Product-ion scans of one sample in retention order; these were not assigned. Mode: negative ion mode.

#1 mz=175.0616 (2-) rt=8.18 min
59.3060   223
62.7406   241
67.2206   247
119.5441   238
134.9327   232
146.9597   999
147.0668   292
148.0508   414
175.0620   332

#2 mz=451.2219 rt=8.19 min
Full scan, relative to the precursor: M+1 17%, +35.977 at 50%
74.9236   245
106.1162   219
137.0346   260
194.0942   251
225.1059   999

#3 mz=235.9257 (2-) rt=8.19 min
87.9241   556
88.9320   105
89.6646   34
90.9475   46
102.9478   253
103.9190   999
104.9267   49
105.9343   58
106.9424   62
121.2103   38
123.9450   58
145.9292   47
146.9372   338
164.9303   108
190.9285   86
257.7439   39

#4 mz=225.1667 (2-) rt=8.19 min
107.0365   44
137.0346   999
152.0453   98
152.0568   28
153.0627   21
182.1008   212
207.0955   37

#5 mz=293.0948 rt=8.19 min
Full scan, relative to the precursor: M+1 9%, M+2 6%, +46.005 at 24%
137.0346   234
152.0448   26
182.1004   78
225.1069   999
265.0882   35

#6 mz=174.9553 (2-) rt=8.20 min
102.9702   21
116.9271   21
118.9652   223
146.9601   999
148.0507   24
174.9553   113

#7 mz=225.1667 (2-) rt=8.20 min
107.0366   42
137.0345   999
152.0452   97
152.0573   25
182.1007   227
207.0961   32

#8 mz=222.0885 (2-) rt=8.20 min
107.0363   27
137.0346   620
137.0710   13
151.0502   34
152.0454   63
179.0822   175
204.0773   17
222.0881   999

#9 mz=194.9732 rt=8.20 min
52.0195   26
92.9278   94
96.9590   56
106.0399   999
130.9918   68
146.1643   37
153.9473   44
160.8423   60
194.9729   358

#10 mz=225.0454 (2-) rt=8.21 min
107.0365   32
137.0345   999
152.0452   118
152.0570   22
153.0629   21
182.1007   281
207.0965   32

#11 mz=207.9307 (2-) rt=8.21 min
50.6805   37
69.8070   44
79.1435   38
87.9241   768
87.9603   37
88.9320   52
103.9190   999
104.9266   112
105.9345   71
106.0399   177
118.9427   45
123.9450   85
161.9251   45
179.9360   145
207.9326   72

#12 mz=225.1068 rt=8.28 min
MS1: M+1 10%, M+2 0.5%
107.0364   13
122.0237   26
137.0346   370
150.0184   15
152.0453   175
178.0251   11
178.1060   8
182.1006   150
207.0965   15
225.1069   999

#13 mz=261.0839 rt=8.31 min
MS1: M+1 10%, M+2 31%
71.9715   26
110.9374   27
137.0339   94
152.0451   65
182.1004   41
225.0820   48
225.1068   999

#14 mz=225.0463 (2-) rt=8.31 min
106.0288   38
107.0364   61
122.0238   55
137.0346   999
150.0187   32
152.0453   519
152.0570   66
153.0626   21
178.0250   34
178.1059   24
182.1007   368
207.0961   48

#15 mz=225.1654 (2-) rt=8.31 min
106.0284   31
107.0364   49
122.0232   47
137.0346   999
145.0730   30
150.0184   35
152.0453   522
152.0569   69
153.0628   29
164.0563   22
178.0232   20
178.1060   21
178.2318   21
182.1007   498
207.0962   67

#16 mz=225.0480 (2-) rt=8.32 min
106.0282   33
107.0364   43
122.0234   57
137.0346   999
150.0187   40
152.0453   524
153.0627   22
178.0253   35
178.1056   35
182.1007   418
207.0962   54

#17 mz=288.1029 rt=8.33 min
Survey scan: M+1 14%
61.9871   999
64.9898   48
89.3021   53
120.5808   52
182.4165   54
186.5478   53
224.0995   71

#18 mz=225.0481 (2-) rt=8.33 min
106.0284   30
107.0364   54
122.0235   65
122.0472   25
137.0345   999
150.0184   34
152.0453   526
153.0624   23
178.0248   31
178.1049   22
182.1007   413
207.0962   65

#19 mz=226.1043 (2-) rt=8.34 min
85.9483   23
108.0400   61
122.0236   32
123.0268   65
137.0346   632
138.0384   999
141.8335   23
150.0180   23
151.0221   42
152.0454   333
153.0493   510
153.0610   66
179.0281   41
179.1090   32
182.1004   89
183.1041   616
208.1004   109

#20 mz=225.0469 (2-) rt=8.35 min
106.0288   34
107.0363   50
122.0237   60
137.0346   999
150.0186   40
152.0453   451
152.0569   63
178.0251   26
178.1054   27
182.1007   342
207.0961   64

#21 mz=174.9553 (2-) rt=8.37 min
102.9701   21
116.9274   20
118.9651   202
146.9601   999
174.9551   89

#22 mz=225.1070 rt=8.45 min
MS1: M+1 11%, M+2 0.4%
107.0364   21
122.0234   22
137.0346   499
152.0453   179
152.0572   26
153.0630   13
178.1054   12
182.1007   170
207.0961   30
225.1069   999

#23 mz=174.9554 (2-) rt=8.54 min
102.9699   26
116.9275   20
118.9652   220
146.9602   999
174.9555   105

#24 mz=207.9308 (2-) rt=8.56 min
61.0307   57
62.9342   60
87.9241   837
103.9190   999
104.9264   152
106.0399   245
118.9423   64
123.9444   74
179.9347   138
207.9338   68

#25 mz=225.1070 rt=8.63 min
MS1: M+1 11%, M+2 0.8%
107.0369   23
122.0237   30
125.8983   26
137.0345   530
152.0454   140
152.0569   28
178.0242   19
182.1005   167
198.0791   24
207.0973   24
225.1069   999

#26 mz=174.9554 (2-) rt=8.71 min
118.9651   219
146.9601   999
174.9553   91

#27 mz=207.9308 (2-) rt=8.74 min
51.1928   57
55.1562   46
65.1636   59
79.8273   46
87.9241   875
89.6570   55
92.6680   54
103.9191   999
104.9259   111
105.9344   94
106.0396   167
106.9419   76
112.9434   49
117.6677   62
118.9426   81
123.9451   90
133.5267   58
137.0336   52
137.0973   48
179.9363   124
181.0502   66
219.0440   59

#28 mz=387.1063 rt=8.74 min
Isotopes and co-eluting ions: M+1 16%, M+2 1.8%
96.0079   42
97.0153   36
98.0236   212
137.0341   79
152.0452   78
163.0503   46
191.0458   97
192.0408   25
234.0517   999
387.1062   657

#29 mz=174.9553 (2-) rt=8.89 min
102.9703   24
118.9651   217
146.9601   999
174.9552   93

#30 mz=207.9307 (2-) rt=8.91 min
51.3208   48
62.8803   49
66.4585   46
75.7059   51
87.9242   903
94.4534   60
103.9190   999
104.9265   105
105.9343   87
106.0400   252
107.9395   67
110.3745   51
153.9871   60
166.0616   63
179.9355   198
180.3642   69

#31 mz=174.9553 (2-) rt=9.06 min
102.9700   23
118.9651   227
134.0351   32
146.9601   999
148.0504   34
174.9554   104

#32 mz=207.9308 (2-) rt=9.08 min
61.9464   62
62.2376   66
87.9241   968
96.8455   67
103.9191   999
104.9270   188
105.9344   69
106.0396   217
114.5359   65
123.9451   115
127.4652   62
129.9128   76
154.8171   67
179.9350   227
181.0497   78
207.9315   80
220.8087   66

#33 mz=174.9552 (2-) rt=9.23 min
102.9702   25
118.9651   217
146.9601   999
148.0506   28
174.9555   91

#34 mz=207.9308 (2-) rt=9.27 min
59.1116   65
75.9806   65
77.4353   67
83.4351   68
87.9242   810
88.9323   81
103.9190   999
104.2181   78
104.9269   123
105.9344   109
106.0396   236
118.9423   127
163.1717   70
179.9351   162
181.0508   137
198.5536   73
207.9342   95

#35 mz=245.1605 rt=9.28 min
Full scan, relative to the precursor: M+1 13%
107.0361   15
122.0236   17
137.0346   307
138.0410   40
148.0589   6
150.0186   9
153.0518   97
154.0565   7
154.0693   19
155.0751   8
178.0242   12
201.1482   17
202.1535   42
245.1603   999

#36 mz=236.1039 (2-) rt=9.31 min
57.0820   14
107.0368   20
137.0346   667
151.0489   18
152.0462   77
193.0974   70
210.1345   15
236.1038   999
243.8923   19

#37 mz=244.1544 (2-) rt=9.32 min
107.0364   13
122.0239   25
137.0346   300
138.0412   26
150.0185   11
152.0455   11
153.0518   116
154.0694   18
178.0247   11
200.1417   18
201.1479   39
226.1430   9
244.1541   999

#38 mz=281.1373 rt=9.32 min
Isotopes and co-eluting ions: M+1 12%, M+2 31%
137.0346   105
153.0520   60
202.1554   29
245.1604   999

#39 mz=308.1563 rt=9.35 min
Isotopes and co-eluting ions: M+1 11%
61.9871   999
69.0760   27
221.2714   41
244.1526   69

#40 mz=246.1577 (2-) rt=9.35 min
108.0398   57
122.0234   70
123.0269   79
137.0347   942
138.0385   999
139.0444   118
150.0185   58
153.0515   307
154.0557   451
154.0686   64
155.0736   120
179.0278   51
202.1516   176
203.1577   247
228.1525   54

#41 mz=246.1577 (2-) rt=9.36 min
107.0364   38
108.0395   52
122.0235   83
123.0266   58
137.0346   907
138.0383   999
139.0444   105
151.0219   63
153.0515   346
154.0557   415
154.0687   53
155.0727   61
179.0278   32
202.1513   141
203.1577   214
227.1480   52
228.1538   54

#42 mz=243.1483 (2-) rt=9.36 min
65.5492   6
67.7305   6
81.6526   7
82.0397   7
91.6025   6
102.5664   7
107.0361   17
122.0242   28
137.0345   278
138.0407   24
140.4827   7
150.0189   11
152.0449   10
153.0516   119
154.0696   9
178.0246   12
182.1625   9
199.1355   19
200.1412   30
226.1525   11
243.1478   999

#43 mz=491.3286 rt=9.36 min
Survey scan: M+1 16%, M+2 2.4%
128.9766   57
137.0344   129
153.0519   59
189.1716   64
245.1604   999

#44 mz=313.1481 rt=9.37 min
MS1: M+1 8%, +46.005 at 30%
119.9100   24
137.0347   133
153.0516   54
245.1603   999
285.1400   38
285.7584   22

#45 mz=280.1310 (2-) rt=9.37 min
53.7123   21
133.8646   21
137.0345   106
153.0518   48
170.4102   23
244.1540   999
251.0353   21

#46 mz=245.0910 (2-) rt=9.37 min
107.0362   52
122.0236   56
137.0346   999
138.0408   91
150.0181   48
153.0518   445
154.0696   71
155.0747   25
178.0256   47
198.1589   23
201.1483   67
202.1542   149
226.1425   27
227.1490   30

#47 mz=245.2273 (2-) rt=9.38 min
107.0364   53
122.0234   65
137.0345   999
138.0406   102
150.0184   55
153.0516   408
154.0691   61
178.0250   45
201.1476   54
202.1544   115
227.1489   26

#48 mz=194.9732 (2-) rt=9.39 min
68.6693   27
92.9274   34
106.0399   999
130.9912   44
153.9458   24
194.9728   391

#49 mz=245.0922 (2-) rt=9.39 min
106.0284   21
107.0360   49
122.0238   66
123.0536   31
137.0346   999
138.0405   110
150.0183   45
153.0517   451
154.0691   57
178.0247   50
201.1481   78
202.1540   140
226.1420   21
227.1491   22

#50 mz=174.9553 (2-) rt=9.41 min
118.9651   205
134.0352   22
146.9602   999
148.0508   35
174.9552   101

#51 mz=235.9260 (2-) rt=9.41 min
87.9241   423
88.9322   61
90.9478   39
102.9476   257
103.9191   677
104.9271   62
105.9345   55
106.9429   48
122.0238   55
137.0347   999
145.9298   37
146.9375   305
151.0502   77
152.0453   561
164.9301   59
177.0920   36
190.9274   50
193.0976   183
199.7340   40
209.0835   38
218.0949   36
231.2103   37

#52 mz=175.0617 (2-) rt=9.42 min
60.9904   120
65.0132   280
65.9972   150
69.7477   137
82.0399   168
83.4437   186
91.0290   167
106.0397   196
107.0239   202
118.0400   155
121.0396   243
132.0557   309
133.0397   282
133.0505   309
134.0347   625
139.0711   157
146.9595   439
148.0508   999
157.0515   203
175.0613   668

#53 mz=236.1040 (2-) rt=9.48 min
52.2956   20
64.4207   20
66.0527   18
106.0289   26
122.0248   23
137.0345   350
152.0453   209
178.2298   24
193.0977   66
204.0642   22
217.6807   19
236.1038   999
244.7435   21

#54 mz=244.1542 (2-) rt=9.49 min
75.3048   16
132.8062   15
137.0346   269
138.0405   31
153.0515   125
154.0699   17
178.0258   15
201.1482   49
244.1540   999

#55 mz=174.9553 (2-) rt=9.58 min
102.9701   22
116.9273   22
118.9651   225
146.9601   999
148.0507   40
174.9550   100

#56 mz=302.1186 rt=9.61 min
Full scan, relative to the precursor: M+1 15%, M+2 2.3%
50.9825   41
54.0844   37
61.9871   999
156.8753   38
208.9015   35
238.1133   106
296.1343   38

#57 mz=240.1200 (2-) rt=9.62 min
71.0683   43
106.0288   34
107.0373   26
108.0400   54
122.0237   66
122.0474   29
123.0273   73
137.0346   867
138.0384   999
147.0513   26
150.0193   26
151.0223   39
151.0496   58
152.0448   500
153.0495   583
165.0624   30
178.0251   25
179.0283   35
193.1251   48
196.1168   93
197.1200   529
222.1153   102

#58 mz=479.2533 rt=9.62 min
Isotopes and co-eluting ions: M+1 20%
53.9824   73
67.0435   90
94.0820   86
137.0347   157
152.0453   77
239.1224   999

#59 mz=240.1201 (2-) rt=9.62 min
71.0681   51
72.0715   30
106.0289   35
107.0368   40
108.0395   61
122.0233   68
123.0269   79
137.0347   860
138.0385   999
147.0511   37
150.0186   37
151.0223   45
151.0499   56
152.0447   497
153.0495   613
165.0615   36
178.0243   31
179.0276   38
193.1252   51
196.1158   85
197.1200   561
222.1143   88

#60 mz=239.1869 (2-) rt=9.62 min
71.0682   42
106.0285   40
107.0364   43
122.0239   54
122.0472   28
137.0346   999
146.0473   21
150.0187   38
151.0503   94
152.0456   661
164.0583   44
166.0731   22
178.0248   37
192.1216   45
196.1165   343
221.1127   54

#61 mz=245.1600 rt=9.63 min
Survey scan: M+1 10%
69.8815   12
107.0365   13
122.0237   25
137.0345   272
138.0409   39
153.0515   82
154.0694   14
154.1824   12
201.1481   27
202.1540   50
245.1604   999

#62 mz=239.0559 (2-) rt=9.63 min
71.0680   55
106.0285   39
107.0365   40
122.0237   53
122.0472   27
137.0346   999
150.0184   38
151.0505   81
152.0456   624
164.0577   33
178.0249   39
192.1214   33
196.1166   368
221.1111   65

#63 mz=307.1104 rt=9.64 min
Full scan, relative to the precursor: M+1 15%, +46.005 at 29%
137.0345   131
151.0504   21
152.0452   105
196.1152   54
239.1228   999
279.1005   39

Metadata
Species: Homo sapiens
Acquired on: Thermo Q Exactive HF hybrid Orbitrap
Sample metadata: time: mid-childhood; material: stool; method: reversed phase C18, negative mode, targeted PRM, derivatized SCFA; clinical group: no peanut allergy; treatment: control_mid-childhood; chromatography: Reversed phase; Acquity BEH C18 (150 x 2mm, 1.7um)
Project: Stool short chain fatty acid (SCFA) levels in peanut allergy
